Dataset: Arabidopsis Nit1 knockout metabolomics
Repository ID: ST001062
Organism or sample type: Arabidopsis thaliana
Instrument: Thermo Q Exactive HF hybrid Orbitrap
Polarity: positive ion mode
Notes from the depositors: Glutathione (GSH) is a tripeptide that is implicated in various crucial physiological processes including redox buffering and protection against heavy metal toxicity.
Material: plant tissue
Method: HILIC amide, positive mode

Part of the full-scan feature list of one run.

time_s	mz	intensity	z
4	214.1019	6.2e5	-
6	88.0758	3.4e6	-
6	118.0653	1.5e6	-
6	92.0370	1.0e6	-
9	61.0399	1.4e6	-
9	74.0965	7.6e5	-
10	88.0758	3.5e6	-
10	101.0794	5.3e5	1
13	61.0399	1.3e6	-
13	146.0635	2.5e6	-
13	74.0965	6.8e5	-
15	61.0399	1.3e6	-
16	61.0399	1.5e6	-
17	144.9822	2.8e6	-
17	146.0635	2.2e6	-
17	130.1591	1.7e6	-
17	92.0370	1.1e6	-
17	210.1103	8.2e5	1
17	88.0758	3.5e6	-
19	61.0399	1.5e6	1
19	92.0370	1.1e6	-
20	88.0758	3.4e6	-
20	122.0965	5.3e5	-
23	101.0792	5.8e5	-
24	88.0758	3.4e6	-
24	61.0399	1.2e6	-
26	61.0399	1.3e6	-
27	88.0758	3.4e6	-
27	144.9823	2.8e6	-
27	92.0370	9.8e5	-
28	118.0654	1.6e6	-
29	61.0399	1.3e6	-
30	92.0370	9.6e5	-
31	88.0758	3.5e6	-
31	214.1017	5.6e5	-
32	74.0965	6.5e5	-
33	61.0399	1.5e6	-
33	88.0758	3.4e6	-
34	74.0965	6.3e5	-
35	92.0370	9.5e5	1
37	74.0965	7.2e5	-
37	124.0871	5.6e5	-
39	122.0965	5.6e5	-
40	88.0758	3.5e6	-
43	163.1329	2.6e6	-
44	124.0871	6.1e5	1
44	214.0802	5.8e5	-
44	61.0399	1.4e6	-
45	88.0758	3.4e6	-
45	146.0635	2.3e6	-
45	92.0370	1.3e6	1
47	88.0758	3.3e6	-
47	368.9827	6.7e5	-
47	370.9796	5.8e5	-
48	144.9822	2.8e6	-
48	74.0965	6.3e5	-
48	491.2923	6.0e5	1
48	124.0870	6.0e5	-
50	118.0652	1.8e6	-
50	130.1591	1.6e6	-
50	210.1102	6.1e5	1
50	226.0840	5.4e5	1
50	88.0758	3.5e6	-
52	708.5122	1.5e6	1
52	647.4592	7.9e5	1
52	610.1845	7.4e5	-
52	701.4103	7.3e5	1
52	871.5734	6.3e5	1
53	518.3690	2.1e6	1
53	608.5253	1.6e6	1
53	419.3157	1.4e6	1
53	610.5411	8.3e5	1
53	371.3157	7.2e5	1
53	391.2846	1.5e6	1
53	403.2329	2.0e6	1
53	118.0652	1.7e6	-
53	149.0234	7.1e5	1
54	279.1593	3.7e6	1
54	364.2696	2.1e6	1
54	231.1592	1.3e6	-
54	248.0530	1.1e6	-
54	347.2431	8.4e5	-
54	313.1436	8.3e5	-
54	229.1801	7.5e5	-
54	205.0861	6.0e5	-
54	269.2477	5.7e5	-
55	607.2919	3.5e6	1
55	267.1722	2.0e6	1
55	291.2320	9.2e5	-
55	186.1313	8.5e5	-
55	399.2510	7.1e5	-
56	159.0652	8.5e5	-
56	308.1342	5.3e5	-
56	236.1129	2.6e6	-
56	277.1282	1.0e6	-
56	306.3004	8.6e5	-
56	246.1702	6.4e5	-
56	230.1753	6.4e5	-
56	294.1548	6.4e5	-
56	289.2738	6.2e5	-
56	269.2015	5.8e5	-
57	228.1960	4.1e6	1
57	244.1909	2.8e6	1
57	364.1150	1.9e6	1
57	318.1096	1.8e6	-
57	338.3419	1.3e6	-
57	208.1698	1.1e6	-
57	218.1210	9.1e5	-
57	348.1202	8.5e5	1
57	181.1223	8.2e5	-
57	209.1538	8.1e5	-
57	195.1018	7.3e5	-
57	424.2824	6.4e5	-
57	292.2847	6.0e5	-
57	275.2582	5.5e5	-
57	183.9932	5.3e5	-
57	187.1265	4.4e6	-
57	169.1224	4.3e6	1
57	264.2535	2.9e6	1
57	227.1278	8.3e5	-
57	336.3111	5.5e5	-
58	354.3369	3.0e6	1
58	158.1540	2.4e6	-
58	220.0969	1.9e6	-
58	291.1020	1.7e6	-
58	176.0707	1.7e6	-
58	160.0758	1.6e6	1
58	202.1439	1.1e6	-
58	192.1384	9.1e5	-
58	336.3263	8.8e5	-
58	167.1068	7.6e5	-
58	185.1174	6.4e5	-
58	236.0919	5.7e5	-
58	239.1280	2.7e6	1
58	144.9822	2.6e6	-
58	163.0754	1.6e6	-
58	340.2485	9.5e5	1
58	308.2796	8.5e5	1
58	256.1544	8.1e5	1
58	242.1388	8.1e5	-
58	306.1913	7.2e5	-
58	380.3373	6.0e5	-
58	153.0911	5.8e5	-
58	210.1102	5.6e5	-
59	332.2797	3.0e6	1
59	170.1177	2.8e6	-
59	217.1071	2.3e6	1
59	191.1795	1.4e6	1
59	234.1338	1.1e6	-
59	424.3636	7.5e5	-
59	179.0639	6.5e5	-
59	216.1595	6.4e5	-
59	169.0860	6.1e5	-
59	172.1333	6.1e5	-
59	135.1169	5.9e5	-
59	130.0652	1.4e6	1
59	235.1541	1.3e6	-
59	247.0868	1.1e6	1
59	376.3060	1.0e6	1
59	101.0598	7.7e5	-
59	205.0973	7.3e5	-
59	252.1807	5.7e5	-
59	126.0373	5.3e5	-
60	153.1275	1.8e6	-
60	422.3744	1.2e6	1
60	171.1380	7.2e5	-
60	191.0816	6.7e5	-
60	200.1646	1.8e6	-
60	225.1962	7.5e5	-
60	200.2010	6.1e5	-
60	228.0868	6.0e5	-
60	118.0652	1.7e6	-
60	225.9781	1.5e6	-
60	116.0530	1.5e6	-
60	131.1067	1.2e6	-
60	197.1174	8.5e5	1
60	468.3900	7.3e5	-
60	201.0659	7.2e5	-
60	227.9764	6.6e5	-
60	164.0563	6.5e5	-
60	256.2274	6.5e5	-
60	554.5146	6.3e5	-
61	263.0817	4.4e6	1
61	224.1858	3.0e6	1
61	258.1338	2.5e6	1
61	149.0598	2.3e6	-
61	211.0968	2.1e6	-
61	289.2528	1.1e6	1
61	257.2225	1.1e6	-
61	124.0870	8.8e5	-
61	73.0649	8.2e5	-
61	109.1013	7.2e5	-
61	183.0654	6.5e5	-
61	600.4174	6.1e5	1
61	221.0923	6.0e5	-
61	161.0710	5.9e5	-
61	180.1595	2.6e6	-
61	421.1331	7.0e5	-
61	512.4161	6.4e5	-
62	432.2383	1.7e6	1
62	415.2119	1.4e6	1
62	92.0370	1.1e6	-
62	250.1781	9.5e5	-
62	266.1521	8.7e5	-
62	211.1695	6.8e5	-
62	391.1227	6.3e5	1
62	211.9626	6.0e5	-
62	272.1495	5.7e5	-
62	273.2538	5.3e5	-
62	277.0838	1.1e6	-
62	284.1858	7.7e5	1
62	318.1239	6.7e5	1
63	204.1418	3.8e6	1
63	191.1279	2.2e6	-
63	187.1152	2.1e6	-
63	146.0602	1.7e6	-
63	208.1545	1.7e6	-
63	221.0745	1.6e6	-
63	363.1595	1.5e6	-
63	223.0602	1.5e6	-
63	115.0754	1.1e6	-
63	89.0598	9.6e5	-
63	203.0816	8.6e5	-
63	556.4421	6.5e5	-
63	404.2068	5.9e5	-
63	166.1439	3.3e6	-
63	183.1017	1.7e6	-
63	107.0704	1.4e6	-
63	218.1385	1.3e6	-
64	200.1649	4.0e6	1
64	236.0927	3.9e6	1
64	176.0707	2.0e6	-
64	206.0811	1.3e6	-
64	142.1227	1.1e6	-
64	190.1261	9.3e5	-
64	372.3472	5.9e5	-
64	235.1365	2.3e6	-
65	425.2267	2.5e6	1
65	198.6785	1.1e6	-
65	96.0809	8.6e5	-
65	204.5479	6.2e5	-
65	199.7474	6.0e5	-
65	91.0543	5.8e5	-
65	93.0700	5.6e5	-
65	187.1023	1.3e6	-
65	205.6632	1.2e6	-
65	63.9983	9.7e5	-
65	201.3354	9.7e5	-
65	202.9213	9.6e5	-
65	121.1012	6.9e5	-
65	63.9972	5.3e5	-
65	118.0652	2.5e6	1
65	201.3392	2.2e6	-
65	202.9171	2.0e6	-
65	403.2446	2.0e6	-
65	260.1793	9.4e5	-
65	246.1633	6.8e5	-
65	203.6826	5.9e5	-
65	275.2153	5.5e5	-
66	102.1278	3.8e6	-
66	237.0693	1.3e6	-
66	135.1016	1.7e6	-
66	130.0652	1.5e6	-
66	391.1225	1.1e6	-
66	361.1118	9.2e5	-
66	277.1185	8.2e5	-
66	173.0711	5.4e5	-
67	119.0526	4.1e6	-
67	233.1684	3.0e6	1
67	124.1122	2.9e6	1
67	179.0349	2.6e6	-
67	226.0663	2.3e6	-
67	189.1098	1.9e6	-
67	210.0931	1.7e6	-
67	223.0935	1.5e6	-
67	131.0605	1.3e6	-
67	71.9904	1.3e6	-
67	145.0683	9.8e5	-
67	118.0685	7.6e5	-
67	98.0601	6.5e5	-
67	109.1013	2.9e6	1
67	155.1067	2.4e6	-
67	232.1197	1.1e6	-
67	105.0370	1.0e6	-
67	186.1490	9.4e5	-
67	117.1024	8.4e5	-
67	229.1436	5.6e5	-
68	94.0652	1.5e6	-
68	194.1154	7.6e5	-
68	236.1681	6.2e5	-
68	80.0495	4.2e6	-
68	92.0370	1.5e6	-
68	203.0817	7.7e5	-
68	180.0689	3.1e6	-
68	364.1657	5.4e5	1
69	87.0264	2.8e6	-
69	132.0520	8.0e5	-
69	101.0791	7.1e5	-
69	110.0965	7.0e5	-
69	212.0509	6.0e5	-
69	219.1527	5.7e5	-
69	83.0492	5.6e5	-
69	334.1553	2.8e6	-
69	158.1177	2.1e6	1
69	237.1699	1.2e6	1
69	95.0856	8.7e5	-
69	196.0769	6.6e5	-
69	217.0974	6.3e5	-
70	231.0996	3.8e6	1
70	175.1330	2.9e6	-
70	170.1176	2.7e6	-
70	238.2014	2.0e6	1
70	304.1448	1.3e6	1
70	350.0993	6.8e5	-
70	307.0969	3.2e6	1
70	138.1125	2.1e6	-
70	559.1927	1.4e6	1
70	89.0598	8.3e5	-
70	216.1959	4.2e6	1
70	177.0945	2.9e6	-
70	542.1659	8.7e5	-
70	97.0761	5.6e5	-
71	154.1229	1.5e6	-
71	465.1658	1.1e6	1
71	92.0370	1.0e6	-
71	448.3370	6.7e5	-
71	165.1124	5.7e5	-
71	417.1544	5.3e5	-
71	161.0788	4.5e6	-
71	198.0351	4.2e6	-
71	195.1240	2.6e6	-
71	182.0612	2.5e6	-
71	115.0577	2.4e6	-
71	177.1056	1.8e6	-
71	143.0526	1.4e6	-
71	458.3221	1.1e6	-
71	112.0758	9.3e5	-
71	364.1660	8.5e5	-
71	186.1127	5.6e5	-
71	387.1443	5.6e5	-
71	95.0492	5.3e5	-
72	88.0758	4.2e6	1
72	275.1249	2.2e6	-
72	126.0914	2.0e6	-
72	130.1591	1.8e6	1
72	146.9804	1.2e6	-
72	119.0526	1.1e6	-
72	115.0755	8.1e5	-
72	470.3507	7.3e5	-
72	549.4160	6.2e5	-
72	430.0980	6.1e5	-
73	272.2222	1.7e6	-
73	254.2118	6.5e5	-
73	193.1174	5.8e5	-
73	334.1552	3.6e6	1
73	259.0481	1.5e6	-
73	336.1080	1.3e6	-
73	243.0743	1.3e6	-
73	145.5780	1.2e6	-
73	146.5509	1.0e6	-
73	192.1247	7.8e5	-
73	70.0653	7.2e5	-
73	131.0329	3.0e6	-
73	63.9982	2.7e6	-
73	82.0651	2.6e6	-
73	85.0107	2.0e6	-
73	65.0059	2.0e6	-
73	81.0336	1.5e6	-
73	189.0660	1.3e6	-
73	148.2222	1.3e6	-
73	145.1199	1.3e6	-
73	219.1050	9.9e5	-
73	245.1321	8.6e5	-
74	61.0109	4.6e6	-
74	75.0264	1.7e6	-
74	131.0399	1.2e6	-
74	146.5488	1.1e6	-
74	62.9904	1.0e6	-
74	149.0742	1.4e6	-
74	447.3471	8.4e5	-
75	118.0652	2.0e6	-
75	223.1542	1.0e6	-
75	495.1765	2.3e6	1
75	320.1419	1.8e6	-
75	158.0600	1.4e6	-
75	186.1127	6.5e5	-
75	514.3766	6.2e5	-
76	465.1660	2.0e6	1
76	409.1873	1.9e6	-
76	227.0792	1.1e6	-
76	157.0837	9.5e5	-
76	243.0533	1.3e6	-
76	250.1552	1.3e6	-
76	179.1280	1.3e6	-
76	135.1017	1.2e6	-
76	152.1283	1.1e6	-
76	206.0950	8.8e5	-
76	188.0707	8.6e5	-
76	813.4917	8.5e5	-
76	797.5174	7.0e5	-
